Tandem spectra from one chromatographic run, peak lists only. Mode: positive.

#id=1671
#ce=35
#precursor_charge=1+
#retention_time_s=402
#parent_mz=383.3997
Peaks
67.000:167
68.101:173
70.947:191
71.050:211
107.928:195
128.139:205
128.954:597
129.863:176
160.062:231
193.134:999
197.084:197
209.937:186
213.197:282
214.765:225
250.211:222
275.069:215
313.176:319
381.289:225

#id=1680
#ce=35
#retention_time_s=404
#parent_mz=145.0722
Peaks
62.930:17
100.079:47
100.086:30
101.055:51
101.062:41
101.083:10
102.059:27
121.966:108
130.053:25
130.060:16
131.057:6
145.072:999

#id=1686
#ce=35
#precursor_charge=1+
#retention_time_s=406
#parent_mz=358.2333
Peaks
62.987:251
128.954:775
140.959:213
154.183:192
157.916:196
181.154:203
191.951:215
208.078:237
226.960:271
313.175:999
347.291:236

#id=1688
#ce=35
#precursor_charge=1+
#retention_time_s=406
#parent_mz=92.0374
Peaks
50.022:52
52.019:999
65.027:136
89.940:64
92.037:121

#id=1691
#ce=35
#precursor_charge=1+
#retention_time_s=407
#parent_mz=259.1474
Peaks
81.071:33
114.092:167
130.087:41
140.959:999
142.815:37
142.993:43
171.116:44
185.133:43
189.164:31
215.077:75
215.089:318
217.159:125
231.174:50
241.155:63

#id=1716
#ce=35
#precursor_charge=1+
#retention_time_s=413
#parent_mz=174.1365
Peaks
109.092:13
110.099:11
113.087:14
127.099:11
127.125:167
128.131:999
137.087:17
138.093:10
156.104:10
157.110:15
174.137:102

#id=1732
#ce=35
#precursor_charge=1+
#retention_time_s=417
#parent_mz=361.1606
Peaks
81.017:34
124.936:25
128.954:89
150.901:26
179.081:28
184.085:29
216.757:174
228.111:73
271.130:37
283.129:104
301.992:78
302.147:86
316.260:27
333.130:52
361.161:999

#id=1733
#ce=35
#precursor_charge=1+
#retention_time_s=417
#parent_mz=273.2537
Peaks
62.983:201
92.941:168
128.954:320
148.035:291
188.027:235
216.023:999
216.037:766

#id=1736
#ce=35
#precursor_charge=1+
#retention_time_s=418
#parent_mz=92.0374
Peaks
52.019:999
54.979:75
65.027:84
66.022:75
72.936:66
77.913:94
92.038:138

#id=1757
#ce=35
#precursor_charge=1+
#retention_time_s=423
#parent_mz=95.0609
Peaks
53.998:109
54.035:153
67.055:88
68.050:154
72.029:71
74.925:33
95.061:999

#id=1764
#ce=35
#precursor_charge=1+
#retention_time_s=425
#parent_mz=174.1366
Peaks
70.066:16
86.061:24
108.081:12
109.092:16
110.099:17
127.125:172
128.071:18
128.131:999
155.098:14
174.137:91

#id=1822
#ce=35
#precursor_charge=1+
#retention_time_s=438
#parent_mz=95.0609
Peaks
53.998:71
54.035:158
67.055:101
68.050:147
95.061:999

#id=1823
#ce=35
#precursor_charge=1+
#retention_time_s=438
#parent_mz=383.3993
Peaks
84.903:164
128.954:511
180.161:179
182.155:173
193.134:781
217.909:999
284.971:155
313.176:246
365.869:160

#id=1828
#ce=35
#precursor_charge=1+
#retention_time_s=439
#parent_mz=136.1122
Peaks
121.089:22
136.112:999

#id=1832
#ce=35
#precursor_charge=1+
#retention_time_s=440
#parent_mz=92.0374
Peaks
52.019:999
53.043:99
56.050:108
56.063:102
59.999:106
65.027:298

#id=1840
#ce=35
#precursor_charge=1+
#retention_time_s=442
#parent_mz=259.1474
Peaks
50.914:404
127.062:567
138.055:470
139.818:392
140.959:679
179.848:347
184.124:443
189.165:484
217.159:999
231.175:603

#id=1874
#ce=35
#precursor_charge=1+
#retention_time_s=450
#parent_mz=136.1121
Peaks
121.089:17
136.112:999

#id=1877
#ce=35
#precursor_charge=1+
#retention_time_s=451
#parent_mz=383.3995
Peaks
100.053:168
128.954:827
193.134:999
208.804:200
217.906:477
217.919:796
365.866:382

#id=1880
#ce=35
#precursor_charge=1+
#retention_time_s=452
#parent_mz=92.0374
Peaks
52.019:999
65.027:259
74.973:91
92.037:192

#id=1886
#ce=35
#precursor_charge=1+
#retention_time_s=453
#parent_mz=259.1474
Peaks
57.071:76
66.908:60
68.977:60
127.062:236
128.046:312
133.101:71
189.164:85
214.138:999
217.159:186
231.174:86

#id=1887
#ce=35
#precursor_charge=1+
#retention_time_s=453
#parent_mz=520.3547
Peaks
52.026:254
63.070:260
85.043:268
147.845:299
198.766:262
205.063:310
224.095:345
251.047:999
267.699:285
307.109:434
313.113:265
363.172:958
381.321:355
419.235:666
520.355:489

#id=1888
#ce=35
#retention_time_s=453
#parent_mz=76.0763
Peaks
58.066:944
59.074:999
76.076:737

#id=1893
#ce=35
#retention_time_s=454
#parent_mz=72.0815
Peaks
53.039:8
55.055:238
56.050:7
57.058:74
72.082:999

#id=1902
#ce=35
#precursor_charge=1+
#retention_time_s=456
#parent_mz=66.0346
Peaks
52.881:22
58.703:24
60.769:26
63.551:29
66.035:999

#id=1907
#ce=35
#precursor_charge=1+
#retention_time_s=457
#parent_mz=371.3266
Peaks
52.022:38
54.054:38
64.015:38
71.086:46
110.997:41
128.040:37
128.954:85
144.927:53
219.889:182
268.263:999
336.325:74
353.351:83
359.736:38
365.826:40

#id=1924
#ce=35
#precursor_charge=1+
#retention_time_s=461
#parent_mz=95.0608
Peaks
53.998:60
54.035:186
60.006:34
67.055:103
68.050:120
72.028:49
95.061:999

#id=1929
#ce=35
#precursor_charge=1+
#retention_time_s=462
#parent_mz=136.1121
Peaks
121.089:21
136.112:999

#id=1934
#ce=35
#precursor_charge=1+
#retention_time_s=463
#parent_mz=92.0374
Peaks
52.019:999
65.027:174
68.934:76
68.952:75
92.037:129

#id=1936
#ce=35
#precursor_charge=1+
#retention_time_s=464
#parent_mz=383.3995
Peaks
50.940:151
69.984:125
74.891:119
96.029:145
128.110:148
128.954:541
193.134:448
203.234:134
207.945:145
217.260:999
298.791:140
313.175:186
365.867:263

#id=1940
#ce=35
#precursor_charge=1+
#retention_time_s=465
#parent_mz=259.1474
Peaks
89.105:371
101.920:357
121.871:337
127.062:630
128.046:430
178.885:353
189.091:405
189.164:603
203.179:444
215.139:351
217.159:999
231.175:665

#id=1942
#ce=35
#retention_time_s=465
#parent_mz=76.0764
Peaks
58.066:992
59.074:999
76.076:770

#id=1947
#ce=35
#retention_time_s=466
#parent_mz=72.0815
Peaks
53.039:7
55.055:206
56.050:7
57.058:70
72.082:999

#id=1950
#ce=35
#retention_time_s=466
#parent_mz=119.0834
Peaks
58.066:451
59.063:94
59.069:695
59.074:647
60.077:999

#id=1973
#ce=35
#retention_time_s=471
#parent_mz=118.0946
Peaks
58.066:774
59.074:999

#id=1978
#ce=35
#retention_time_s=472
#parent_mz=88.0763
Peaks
53.039:31
68.050:12
70.066:999
71.050:93
71.069:207
88.076:781

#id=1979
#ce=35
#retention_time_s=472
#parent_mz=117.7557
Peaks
58.066:791
59.074:999

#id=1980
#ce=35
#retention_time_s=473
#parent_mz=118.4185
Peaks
58.066:759
59.074:999

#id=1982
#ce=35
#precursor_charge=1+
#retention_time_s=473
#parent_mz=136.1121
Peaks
121.089:18
136.112:999

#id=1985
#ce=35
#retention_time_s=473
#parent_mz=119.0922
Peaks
58.066:23
59.069:36
59.074:38
60.077:50
119.090:999

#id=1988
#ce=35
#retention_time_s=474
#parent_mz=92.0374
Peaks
52.019:999
65.027:186
71.988:94
92.038:172

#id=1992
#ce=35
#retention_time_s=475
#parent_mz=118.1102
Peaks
58.066:671
59.074:999

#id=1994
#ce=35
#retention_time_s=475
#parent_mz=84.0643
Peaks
56.050:501
68.953:574
81.941:397
84.064:999

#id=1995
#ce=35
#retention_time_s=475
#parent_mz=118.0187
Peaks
58.066:770
59.074:999

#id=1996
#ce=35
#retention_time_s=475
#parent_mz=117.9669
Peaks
58.066:688
59.074:999

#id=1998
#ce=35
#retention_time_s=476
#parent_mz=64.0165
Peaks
58.670:403
59.630:383
64.019:999

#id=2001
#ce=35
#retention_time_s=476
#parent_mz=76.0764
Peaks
58.066:999
59.074:920
76.076:678

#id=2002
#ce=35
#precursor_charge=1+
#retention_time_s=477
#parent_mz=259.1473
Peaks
50.904:185
63.018:183
65.022:192
83.877:172
140.069:223
164.078:188
174.014:471
175.112:251
175.143:183
184.080:179
189.970:181
206.238:192
214.075:198
217.159:350
218.951:999
231.176:261
243.985:185

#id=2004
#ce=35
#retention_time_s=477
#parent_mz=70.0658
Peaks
53.039:83
66.006:6
66.079:5
68.050:23
70.066:999

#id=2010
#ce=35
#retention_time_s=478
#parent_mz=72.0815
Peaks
55.055:192
56.050:7
57.058:66
72.082:999

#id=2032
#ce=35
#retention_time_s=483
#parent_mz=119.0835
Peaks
58.066:490
59.069:628
59.074:668
60.071:137
60.077:999

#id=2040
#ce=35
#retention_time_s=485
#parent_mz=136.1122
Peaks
121.089:19
136.112:999

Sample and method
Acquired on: Q Exactive
Run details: material: marine particulate matter on filter; method: HILIC positive mode DDA; setting: Puget Sound seawater, 8 m depth, summer; treatment: 13C7,15N-labelled homarine; dose: 90 nM; time: 12 hours; latitude and longitude as deposited: 48.15 N, 123.01 W
Study: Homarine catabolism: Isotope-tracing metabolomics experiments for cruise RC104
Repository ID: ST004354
